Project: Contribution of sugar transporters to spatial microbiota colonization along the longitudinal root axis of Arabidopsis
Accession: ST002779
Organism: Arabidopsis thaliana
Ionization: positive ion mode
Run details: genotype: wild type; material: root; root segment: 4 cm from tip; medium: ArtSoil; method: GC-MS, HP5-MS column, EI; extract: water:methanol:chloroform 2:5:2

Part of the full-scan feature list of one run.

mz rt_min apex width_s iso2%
202.103 14.79 3.2e3 2 -
218.101 14.82 1.9e4 2 9
333.134 14.83 3.7e3 2 -
244.086 14.88 1.5e4 2 -
245.092 14.89 3.0e3 1 -
89.041 14.89 2.3e4 2 -
278.143 14.89 7.8e3 2 -
101.041 14.89 6.3e3 2 -
69.031 14.89 6.3e3 2 -
175.058 14.89 5.6e3 2 -
203.090 14.89 5.0e3 2 -
232.118 14.89 4.9e3 2 -
134.045 14.89 4.9e3 2 -
151.040 14.89 4.7e3 2 -
215.089 14.89 4.5e3 2 -
279.141 14.89 3.8e3 2 -
434.211 14.89 3.8e3 2 -
243.113 14.89 3.1e3 1 -
277.145 14.89 2.4e4 2 -
133.047 14.89 2.4e4 2 -
421.202 14.89 2.3e4 2 21
231.118 14.89 1.9e4 2 -
133.014 14.89 1.9e4 2 -
131.036 14.89 1.9e4 2 -
255.121 14.89 1.8e4 2 -
291.124 14.89 1.7e4 2 17
221.084 14.89 1.6e4 2 15
306.144 14.89 1.5e4 2 -
419.188 14.89 1.4e4 2 -
230.109 14.89 1.4e4 2 -
83.049 14.89 1.2e4 2 -
183.082 14.89 1.2e4 2 -
259.116 14.89 1.1e4 2 11
143.052 14.89 9.0e3 2 -
150.051 14.89 7.3e3 2 -
207.032 14.89 6.7e3 3 16
201.110 14.89 5.3e3 2 -
163.060 14.89 5.2e3 1 -
265.108 14.89 5.0e3 2 -
257.107 14.89 4.5e3 2 -
155.087 14.89 4.4e3 2 -
72.039 14.89 4.4e3 2 -
323.152 14.89 4.3e3 2 -
218.237 14.89 3.9e3 1 -
97.028 14.89 3.7e3 2 -
163.091 14.89 3.5e3 1 -
91.054 14.89 3.0e3 3 -
169.067 14.90 4.4e3 2 -
329.139 14.90 3.8e3 2 -
275.111 14.93 3.0e3 2 -
285.112 14.94 3.3e3 2 -
374.126 14.95 2.2e4 2 -
333.135 14.96 1.4e4 1 -
160.077 14.96 3.7e3 2 -
230.109 14.98 5.6e3 2 -
142.077 14.98 4.6e3 2 -
304.130 14.98 3.3e3 3 -
161.071 14.98 3.2e3 1 -
303.124 14.98 3.0e3 2 -
169.067 14.98 3.0e4 2 -
133.014 14.98 2.8e4 1 -
361.165 14.98 2.8e4 2 16
203.090 14.98 2.8e4 2 -
333.168 14.98 2.7e4 1 13
345.135 14.98 2.6e4 2 21
69.033 14.98 2.5e4 2 -
305.140 14.98 2.5e4 2 -
143.052 14.98 2.3e4 2 -
271.116 14.98 2.1e4 2 13
257.100 14.98 2.1e4 2 -
157.067 14.98 1.8e4 2 55
306.144 14.98 1.8e4 2 -
381.113 14.98 1.7e4 1 50
163.063 14.98 1.5e4 1 -
317.139 14.98 1.5e4 2 -
206.098 14.98 1.5e4 2 -
215.090 14.98 1.5e4 2 -
130.069 14.98 1.4e4 2 -
331.153 14.98 1.3e4 2 -
167.012 14.98 1.3e4 2 -
360.157 14.98 1.3e4 1 -
113.041 14.98 1.2e4 2 -
229.106 14.98 1.2e4 2 -
94.989 14.98 1.2e4 2 -
81.034 14.98 1.1e4 1 -
259.113 14.98 1.1e4 2 14
89.041 14.98 1.1e4 2 -
155.054 14.98 1.1e4 2 -
190.080 14.98 1.1e4 2 -
150.047 14.98 1.0e4 2 -
307.139 14.98 1.0e4 1 -
245.108 14.98 1.0e4 2 -
242.113 14.98 9.6e3 2 -
101.039 14.98 9.5e3 2 -
450.207 14.98 8.9e3 2 -
233.100 14.98 8.9e3 1 -
231.102 14.98 8.4e3 2 -
265.087 14.98 8.3e3 1 -
471.160 14.98 8.0e3 2 58
151.037 14.98 7.8e3 1 -
